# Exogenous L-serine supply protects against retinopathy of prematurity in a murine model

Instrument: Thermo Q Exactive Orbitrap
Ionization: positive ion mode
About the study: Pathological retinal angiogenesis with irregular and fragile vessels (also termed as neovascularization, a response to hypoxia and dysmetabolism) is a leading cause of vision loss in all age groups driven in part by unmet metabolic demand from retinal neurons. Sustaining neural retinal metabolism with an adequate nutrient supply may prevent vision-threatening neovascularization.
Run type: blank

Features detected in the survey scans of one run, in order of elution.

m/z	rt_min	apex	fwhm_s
149.1320	3.02	2.0e4	17
287.9919	3.02	1.9e4	7
179.1424	3.02	1.9e4	15
101.0599	3.04	5.0e4	22
153.0905	3.04	3.8e4	29
123.1167	3.04	3.7e4	17
81.0703	3.04	3.7e4	37
270.9443	3.04	3.5e4	8
105.0700	3.04	3.3e4	34
209.1164	3.04	3.1e4	10
173.1643	3.04	2.9e4	8
137.0594	3.04	2.7e4	12
151.1112	3.04	2.6e4	33
141.0906	3.04	2.6e4	28
207.1371	3.04	2.5e4	16
239.1632	3.04	2.3e4	20
425.3088	3.04	2.1e4	7
119.0855	3.06	5.1e4	39
356.0457	3.06	4.4e4	8
109.0649	3.06	3.7e4	27
200.1637	3.06	3.1e4	9
197.1165	3.06	2.8e4	10
253.1788	3.06	2.6e4	21
125.0959	3.06	2.4e4	18
111.0442	3.06	2.3e4	40
344.2056	3.06	2.1e4	8
420.0075	3.06	2.1e4	7
283.0293	3.06	1.9e4	5
147.1163	3.06	1.9e4	17
127.0121	3.06	1.9e4	5
183.1373	3.06	1.6e4	20
220.0880	3.06	1.6e4	5
165.1268	3.06	1.4e4	24
105.0336	3.08	4.8e4	16
207.0563	3.08	3.9e4	9
190.1255	3.08	2.6e4	8
255.1217	3.08	2.3e4	11
202.1430	3.08	1.2e4	8
211.0957	3.11	5.1e4	8
279.0767	3.11	3.6e4	8
225.0421	3.11	3.4e4	21
173.0803	3.11	2.7e4	9
269.2100	3.11	2.5e4	19
343.0379	3.11	2.4e4	8
408.1679	3.11	2.3e4	5
216.1950	3.11	2.2e4	8
127.1115	3.11	2.2e4	14
553.1175	3.11	2.1e4	5
144.1380	3.11	1.7e4	5
181.0641	3.13	3.9e4	8
113.0598	3.13	3.9e4	14
224.0829	3.13	3.5e4	8
155.0698	3.13	3.0e4	180
179.0633	3.13	2.4e4	8
265.1424	3.13	2.4e4	8
272.2572	3.13	1.9e4	11
358.0434	3.13	1.6e4	5
247.1320	3.13	1.5e4	8
190.0706	3.13	1.4e4	5
208.0961	3.13	1.2e4	5
152.9480	3.13	1.1e4	22
150.0909	3.13	1.1e4	16
69.0340	3.13	7.4e3	11
224.1848	3.15	3.8e4	8
158.0807	3.15	2.8e4	7
326.2524	3.15	2.4e4	8
213.1589	3.15	2.1e4	11
212.0190	3.15	2.0e4	5
201.1047	3.15	1.9e4	7
133.0857	3.15	1.6e4	8
186.1481	3.15	1.5e4	16
84.6941	3.15	9.4e3	8
339.3440	3.15	9.4e3	9
396.0772	3.17	2.9e4	9
158.0959	3.17	1.7e4	16
225.1588	3.17	1.6e4	7
460.0387	3.17	1.4e4	7
198.1481	3.17	1.1e4	47
70.0657	3.17	1.0e4	10
231.9499	3.19	5.0e4	9
245.9654	3.19	4.2e4	9
115.0754	3.19	3.9e4	27
107.0705	3.19	3.8e4	9
255.1581	3.19	2.8e4	14
218.9546	3.19	2.5e4	11
174.1119	3.19	1.9e4	8
167.0697	3.19	1.9e4	13
200.0937	3.19	1.8e4	7
220.9502	3.19	1.4e4	9
208.1266	3.19	1.3e4	16
215.1634	3.19	1.1e4	7
164.1064	3.19	1.1e4	10
334.8978	3.22	2.4e4	9
139.0750	3.22	2.3e4	26
113.0962	3.22	1.9e4	13
199.1321	3.22	1.9e4	18
247.9609	3.22	1.7e4	9
201.1590	3.22	1.6e4	8
336.8944	3.22	1.1e4	5
185.1530	3.22	1.0e4	10
104.0371	3.22	9.3e3	12
120.0475	3.22	8.9e3	11
138.0546	3.22	7.3e3	8
169.0854	3.24	5.1e4	13
145.0140	3.24	3.8e4	12
230.2470	3.24	3.6e4	9
295.2103	3.24	2.4e4	7
146.9471	3.24	2.1e4	33
227.1632	3.24	1.4e4	13
153.0670	3.24	1.2e4	5
116.1070	3.24	1.0e4	8
266.9817	3.24	9.9e3	9
663.4514	3.24	8.9e3	9
173.1166	3.24	7.5e3	7
142.1224	3.26	3.0e4	20
227.1269	3.26	2.7e4	13
456.3151	3.26	2.1e4	7
283.2368	3.26	1.9e4	8
184.1326	3.26	1.2e4	26
215.1382	3.26	1.1e4	5
151.1477	3.26	1.0e4	10
152.1065	3.26	9.8e3	9
244.2261	3.28	4.5e4	9
154.1221	3.28	3.7e4	69
165.0905	3.28	3.6e4	12
211.1320	3.28	3.3e4	26
218.1378	3.28	3.1e4	7
246.2418	3.28	2.2e4	9
152.0159	3.28	1.9e4	7
210.1117	3.28	1.6e4	5
191.1270	3.28	1.2e4	5
181.0853	3.28	1.2e4	31
146.0597	3.28	1.1e4	7
168.0650	3.28	1.0e4	5
151.9652	3.28	9.6e3	5
750.5600	3.28	9.3e3	7
147.0799	3.28	9.1e3	15
316.9773	3.28	7.1e3	8
331.1890	3.30	2.3e4	8
255.9207	3.30	2.2e4	5
149.0130	3.30	1.9e4	21
157.1330	3.30	1.4e4	13
270.3143	3.30	1.3e4	18
396.9148	3.30	8.1e3	12
343.2942	3.32	4.9e4	7
192.8870	3.32	4.4e4	26
99.0807	3.32	3.8e4	9
236.9153	3.32	3.3e4	26
158.1171	3.32	2.7e4	21
131.1064	3.32	2.3e4	5
221.8965	3.32	1.9e4	21
187.1434	3.32	1.7e4	17
237.1687	3.35	4.8e4	5
87.0445	3.35	3.9e4	18
398.2732	3.35	3.4e4	5
325.2208	3.35	3.0e4	7
322.8463	3.35	2.5e4	29
185.1278	3.35	2.5e4	10
240.2311	3.35	2.2e4	5
284.3299	3.35	2.0e4	12
168.1125	3.35	1.9e4	8
281.1948	3.35	1.7e4	5
198.1845	3.37	4.8e4	4
116.0819	3.37	4.8e4	5
115.0866	3.37	4.8e4	8
266.1714	3.37	4.7e4	5
147.0548	3.37	3.7e4	8
155.1062	3.37	3.5e4	21
180.1740	3.37	3.5e4	5
215.9776	3.37	3.1e4	9
175.1323	3.37	2.9e4	10
185.1165	3.37	2.5e4	26
277.1787	3.37	2.1e4	10
229.1426	3.37	1.9e4	25
201.1112	3.37	1.9e4	12
230.1390	3.37	1.8e4	12
213.1113	3.37	1.8e4	8
245.1851	3.37	1.6e4	5
143.0813	3.37	1.6e4	13
124.1119	3.37	1.6e4	20
223.1532	3.37	1.5e4	12
225.1098	3.37	1.4e4	26
136.0754	3.37	1.3e4	31
584.3538	3.37	1.2e4	13
168.1013	3.37	1.2e4	22
200.1273	3.37	1.2e4	43
169.1329	3.37	1.1e4	25
111.1169	3.37	9.9e3	49
204.1223	3.37	8.5e3	35
343.9505	3.39	5.3e4	5
136.0867	3.39	4.9e4	7
212.1636	3.39	4.9e4	7
235.1795	3.39	4.8e4	5
156.0763	3.39	4.8e4	5
210.1691	3.39	4.5e4	8
167.0922	3.39	4.2e4	8
123.0664	3.39	3.9e4	5
172.1149	3.39	3.6e4	5
170.0919	3.39	3.6e4	5
153.0766	3.39	3.5e4	5
